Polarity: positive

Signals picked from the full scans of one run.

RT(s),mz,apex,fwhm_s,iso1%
56,1027.358,4.5e1,2,-
56,115.036,4.0e1,5,-
56,1227.378,3.9e1,3,-
56,344.128,3.3e1,3,-
56,189.039,2.7e1,5,-
56,112.051,4.6e1,2,-
56,432.167,4.6e1,3,-
56,115.040,4.1e1,4,-
56,175.111,3.4e1,4,-
56,157.013,3.3e1,19,-
57,558.085,6.1e1,4,-
57,541.133,5.8e1,4,-
57,835.248,5.6e1,2,-
57,146.090,5.3e1,3,-
57,514.122,5.2e1,3,-
57,152.058,4.4e1,2,-
57,134.043,4.3e1,6,-
57,475.178,3.8e1,5,-
57,1080.264,3.4e1,2,-
57,1049.309,3.2e1,3,-
57,783.205,6.7e1,3,-
57,381.549,6.5e1,3,-
57,696.216,5.6e1,3,-
57,136.065,4.8e1,3,-
57,504.211,4.2e1,3,-
57,381.634,3.7e1,3,-
58,1543.366,5.0e1,5,-
58,805.187,3.7e1,3,-
58,414.047,2.4e1,4,-
58,1201.244,5.9e1,5,-
58,837.131,5.4e1,5,-
58,799.126,4.8e1,4,-
58,275.996,4.7e1,4,-
58,451.048,1.7e1,4,-
59,519.000,4.2e1,5,-
59,1239.200,3.6e1,2,-
59,798.131,2.6e1,5,-
59,860.115,4.3e1,5,71
59,807.152,1.2e1,4,-
60,185.005,3.4e1,3,-
60,874.081,2.6e1,4,-
60,174.896,2.3e1,4,-
60,362.997,2.6e1,5,-
60,322.082,1.9e1,3,-
60,843.156,1.7e1,3,-
61,495.014,4.2e1,6,-
61,456.047,1.2e1,4,-
61,325.114,3.0e1,5,-
61,145.046,2.8e1,6,-
62,476.162,5.2e1,3,-
62,486.039,1.7e1,7,-
62,396.041,6.1e1,6,-
62,230.994,3.0e1,5,-
63,397.041,3.0e1,7,-
63,222.942,1.6e1,7,-
63,396.035,6.4e1,7,-
63,314.978,2.5e1,5,-
65,325.043,1.3e1,6,-
65,261.047,1.8e1,5,-
66,105.111,1.2e1,8,-
67,533.048,1.3e1,4,-
67,321.968,2.6e1,5,-
67,141.959,2.3e1,8,-
67,495.018,2.2e1,4,-
67,113.027,1.8e1,8,-
67,219.025,1.2e1,3,-
68,275.989,3.7e1,4,-
68,231.970,2.1e1,4,-
68,229.970,1.8e1,5,-
68,138.055,1.4e1,8,-
68,322.972,3.5e1,4,-
68,321.960,3.1e1,6,-
68,264.020,2.5e1,8,-
69,143.035,2.9e1,8,-
69,305.994,1.6e1,5,-
70,169.013,5.7e1,8,-
70,396.032,4.4e1,5,-
70,227.014,2.0e1,5,-
70,393.973,1.7e1,4,-
70,115.039,2.0e1,4,-
70,517.014,1.7e1,4,-
71,139.036,2.3e1,5,-
71,244.992,2.1e1,4,-
71,102.054,1.4e1,7,-
71,325.042,3.7e1,5,-
71,158.961,1.8e1,3,-
71,125.023,1.4e1,9,-
72,222.061,1.3e1,3,-
73,147.077,3.9e1,5,-
74,130.964,1.6e1,3,-
75,383.073,4.3e1,7,-
75,514.134,2.8e1,4,-
76,127.040,2.8e1,17,-
76,139.031,1.5e1,3,-
77,396.038,4.2e1,5,-
77,306.001,1.3e1,6,-
77,152.061,4.9e1,5,-
78,152.055,3.8e1,4,-
78,145.963,2.2e1,6,-
78,460.199,3.8e1,4,-
78,157.011,2.4e1,7,-
78,101.024,2.1e1,7,-
78,143.036,2.0e1,4,-
79,217.130,6.2e1,2,-
79,115.039,2.6e1,11,-
79,130.088,2.2e1,3,-
80,185.009,7.2e1,7,-
81,169.012,3.7e1,4,-
81,189.036,2.7e1,3,-
82,158.964,2.9e1,4,-
82,130.970,2.1e1,8,-
82,189.042,2.0e1,7,-
83,113.968,3.3e1,3,-
83,134.044,1.8e1,6,-
84,147.030,1.2e1,4,-
85,104.054,4.4e1,5,-
85,269.967,2.4e1,6,-
85,307.079,2.2e1,4,-
85,191.013,1.6e1,8,-
85,435.954,2.2e1,4,-
86,102.054,1.5e1,3,-
86,453.966,2.5e1,4,-
86,201.951,1.4e1,4,-
87,143.955,1.2e1,5,-
88,320.152,1.3e1,5,-
88,420.994,2.5e1,6,-
88,426.010,1.5e1,5,-
89,141.017,4.6e1,8,-
89,462.984,3.7e1,6,40
89,130.046,2.2e1,5,-
89,435.971,1.7e1,4,-
89,409.012,1.2e1,6,-
89,125.023,5.4e1,7,-
90,113.024,6.2e1,6,-
90,143.033,5.8e1,8,-
90,223.070,1.3e1,3,-
90,464.992,1.3e1,5,-
90,453.982,1.3e1,4,-
90,222.060,6.9e1,6,-
90,405.982,5.1e1,5,-
90,227.016,4.3e1,3,-
91,589.074,2.6e1,4,-
91,450.980,4.9e1,6,-
91,442.976,2.2e1,5,-
91,436.981,1.8e1,5,-
92,440.974,4.8e1,4,-
92,291.958,2.4e1,4,-
92,189.041,1.6e1,4,-
92,130.964,1.3e1,4,-
92,115.037,1.2e1,4,-
92,147.028,4.5e1,8,-
92,230.992,4.4e1,6,-
92,322.001,2.5e1,4,-
92,544.074,2.3e1,3,-
92,365.108,1.5e1,3,-
92,683.924,1.5e1,2,55
92,243.992,1.2e1,4,-
93,111.009,6.6e1,5,-
93,440.984,5.7e1,3,-
93,263.960,3.6e1,3,-
93,589.055,2.4e1,5,-
93,157.013,6.9e1,3,14
93,111.006,5.4e1,5,-
93,307.582,1.3e1,3,-
94,588.058,1.7e1,5,-
94,215.014,3.7e1,7,-
94,201.960,3.2e1,7,-
94,143.955,1.9e1,4,-
94,127.038,1.5e1,8,-
95,544.094,2.0e1,2,-
96,104.104,1.9e1,6,-
96,256.123,1.5e1,3,-
97,114.970,1.2e1,5,-
97,338.095,2.1e1,5,-
97,111.013,1.4e1,5,-
98,143.960,1.9e1,3,-
98,186.952,1.4e1,2,-
99,128.951,2.5e1,11,-
99,544.130,1.7e1,5,-
100,211.964,2.8e1,6,-
100,256.969,1.6e1,5,-
100,189.036,1.2e1,4,-
100,228.966,5.7e1,7,-
101,145.932,2.3e1,7,-
103,256.129,3.0e1,4,-
103,128.954,2.6e1,5,-
104,241.148,1.2e1,4,-
105,169.012,1.5e1,2,-
105,143.036,1.9e1,10,-
106,170.082,3.0e1,4,-
106,127.038,2.3e1,5,-
106,152.068,1.4e1,3,-
106,166.060,6.6e1,6,-
106,148.060,1.3e1,6,-
107,186.953,1.5e1,7,-
107,106.048,1.3e1,4,-
107,141.960,5.3e1,18,-
107,696.076,4.1e1,4,-
107,323.582,2.0e1,4,-
107,172.060,1.4e1,5,-
107,111.014,1.3e1,7,-
108,538.121,4.4e1,4,-
108,645.162,3.2e1,3,-
108,190.072,2.6e1,4,-
108,148.056,1.8e1,4,-
109,130.966,2.8e1,15,-
109,308.094,1.7e1,5,-
111,229.154,5.1e1,7,-
111,130.970,2.8e1,5,-
111,524.193,2.8e1,4,-
111,114.075,1.2e1,4,-
112,166.058,6.1e1,4,-
112,119.052,4.3e1,3,-
112,361.004,2.5e1,5,-
112,594.159,1.2e1,4,-
112,119.048,5.2e1,5,-
112,538.134,5.0e1,3,-
112,217.960,3.5e1,3,-
113,298.564,3.6e1,4,-
113,152.058,3.6e1,5,-
113,275.019,3.3e1,5,-
113,381.074,1.6e1,7,-
113,334.038,1.5e1,3,-
114,241.156,4.4e1,8,-
114,159.030,2.9e1,5,-
114,230.988,1.4e1,4,-
115,113.964,4.5e1,18,-
115,169.012,5.6e1,3,-
115,142.052,2.7e1,4,-
115,233.148,2.6e1,2,-
116,159.033,2.3e1,4,-
116,114.970,1.3e1,5,-
118,121.065,2.8e1,4,-
119,229.152,3.6e1,8,-
119,247.132,2.9e1,2,-
119,613.164,1.3e1,5,-
120,158.962,6.7e1,11,-
120,130.965,3.8e1,9,-
120,649.213,1.4e1,3,-
121,233.150,4.1e1,3,-
121,288.201,2.2e1,4,-
121,116.069,2.1e1,5,-
122,133.104,5.4e1,4,-
122,116.073,1.8e1,6,-
125,158.960,7.2e1,4,-
125,239.104,2.6e1,3,-
126,114.072,1.4e1,6,-
127,184.061,3.1e1,3,-
127,111.018,1.4e1,8,-
128,128.951,4.2e1,17,-
129,422.119,2.5e1,3,-
131,307.082,1.8e1,5,-
131,482.103,2.6e1,3,-
132,259.072,1.5e1,4,-
133,111.022,1.8e1,6,-
133,150.057,2.7e1,3,-
134,115.965,1.3e1,5,-
135,186.955,2.3e1,5,-
135,206.104,1.6e1,3,-
137,109.029,1.2e1,3,-
138,141.961,4.6e1,7,-
138,356.025,2.9e1,3,-
139,141.958,5.1e1,19,-
139,186.961,2.5e1,6,-
140,388.218,1.7e1,4,-
140,283.128,2.8e1,4,-
141,112.956,1.8e1,7,-
141,145.931,1.5e1,4,-
142,186.955,2.7e1,8,-
142,374.116,2.3e1,3,-
143,113.965,5.3e1,22,-
143,179.052,2.7e1,6,-
143,203.054,2.0e1,6,-
144,217.156,4.3e1,2,-
145,121.087,1.9e1,3,-
145,215.137,1.7e1,6,-
146,305.127,4.5e1,5,-
146,179.048,2.7e1,9,-
146,143.069,1.6e1,3,-
147,169.048,4.6e1,3,-
147,138.055,2.0e1,3,-
147,281.109,1.7e1,5,-
149,186.960,2.5e1,4,-
149,111.017,2.0e1,14,-
149,145.935,1.6e1,7,-
150,114.970,1.2e1,2,-
152,171.028,2.1e1,4,-
153,131.046,5.6e1,3,-
153,452.169,3.0e1,3,-
154,186.956,2.4e1,4,-
154,159.962,1.3e1,3,-
155,137.061,5.5e1,2,-
156,117.938,1.3e1,4,-
156,452.174,1.7e1,3,-
156,114.971,1.7e1,7,-
157,295.128,2.6e1,4,-
157,435.174,1.4e1,4,-
158,145.923,1.5e1,4,-
159,308.086,3.6e1,3,-
160,186.956,3.3e1,8,-
160,261.043,2.4e1,2,-
163,404.147,5.9e1,3,-
163,117.934,1.6e1,4,-
164,113.965,5.8e1,30,-
166,128.951,4.8e1,22,-
166,331.001,3.8e1,3,-
167,159.024,4.5e1,3,-
167,405.156,1.5e1,7,-
167,243.131,1.6e1,5,-
169,143.960,1.4e1,5,-
169,111.980,1.2e1,4,-
170,111.021,2.4e1,12,-
171,128.953,4.6e1,7,-
171,159.029,4.3e1,3,-
171,254.090,3.1e1,4,-
171,156.963,1.2e1,4,-
172,145.929,1.7e1,4,-
174,235.144,4.2e1,3,-
175,128.949,4.6e1,8,-
175,186.957,3.1e1,14,-
176,135.101,3.1e1,3,-
177,168.063,2.4e1,3,-
177,114.970,1.4e1,8,-
178,112.954,1.2e1,4,-
179,128.953,5.5e1,4,-
181,158.002,1.2e1,6,-
181,111.983,1.4e1,11,-
182,128.950,5.6e1,3,-
182,239.147,1.4e1,2,-
182,100.508,1.4e1,7,-
182,110.018,1.3e1,3,-
182,159.967,1.4e1,3,-
183,141.958,4.6e1,5,-
185,197.996,1.8e1,3,-
185,113.967,5.4e1,8,-
186,229.153,6.4e1,5,13
186,149.050,1.4e1,5,-
187,130.967,5.7e1,70,-
187,757.160,4.2e1,3,-
188,229.156,5.9e1,8,14
188,157.084,3.2e1,3,-
191,186.956,4.1e1,10,-
191,192.065,2.0e1,3,-
192,141.959,4.5e1,11,18
192,209.093,2.5e1,4,-
192,130.063,1.3e1,6,-
193,159.097,1.5e1,4,-
193,113.059,1.4e1,4,-
194,411.093,2.3e1,4,-
194,308.164,2.0e1,4,-
194,353.085,3.2e1,5,-
194,302.122,1.8e1,4,-
195,128.949,5.0e1,5,-
195,115.966,1.7e1,3,-
197,111.018,2.4e1,15,-
197,111.987,1.7e1,6,-
198,359.229,4.6e1,2,-
198,374.224,2.4e1,3,-
198,111.021,2.6e1,3,-
198,494.167,2.3e1,2,-
199,186.960,3.2e1,7,-
199,171.069,2.3e1,3,-
200,110.019,1.2e1,5,-
201,209.153,3.3e1,3,-
203,581.146,1.9e1,4,-
203,114.092,1.9e1,3,-
203,190.050,1.8e1,3,-
203,600.178,1.8e1,3,-
203,186.955,4.4e1,5,-
204,130.968,5.9e1,17,-
205,110.014,1.7e1,3,-
205,158.002,1.5e1,6,-
205,112.957,1.5e1,7,-
206,186.958,3.3e1,9,-
207,112.015,1.5e1,7,-
208,117.934,1.2e1,5,-
208,141.960,4.1e1,11,-
209,279.144,2.2e1,2,-
211,611.164,6.8e1,3,-
211,113.964,6.0e1,47,-
212,111.985,1.4e1,5,-
212,177.063,1.3e1,3,-
213,334.038,7.0e1,3,-
213,127.076,5.0e1,3,-
213,163.096,3.9e1,2,-
214,117.092,3.2e1,3,-
215,158.004,1.4e1,5,-
215,130.966,5.7e1,27,-
216,608.102,6.6e1,3,-
217,634.066,4.4e1,3,-
217,597.139,3.0e1,2,-
217,635.062,2.9e1,4,-
217,693.078,3.6e1,4,-
218,436.179,5.7e1,3,-
218,130.159,2.0e1,2,-
218,437.189,2.3e1,7,-
218,117.938,1.2e1,7,-
220,449.103,5.9e1,3,-
220,111.018,3.1e1,18,-
222,141.958,4.2e1,20,-
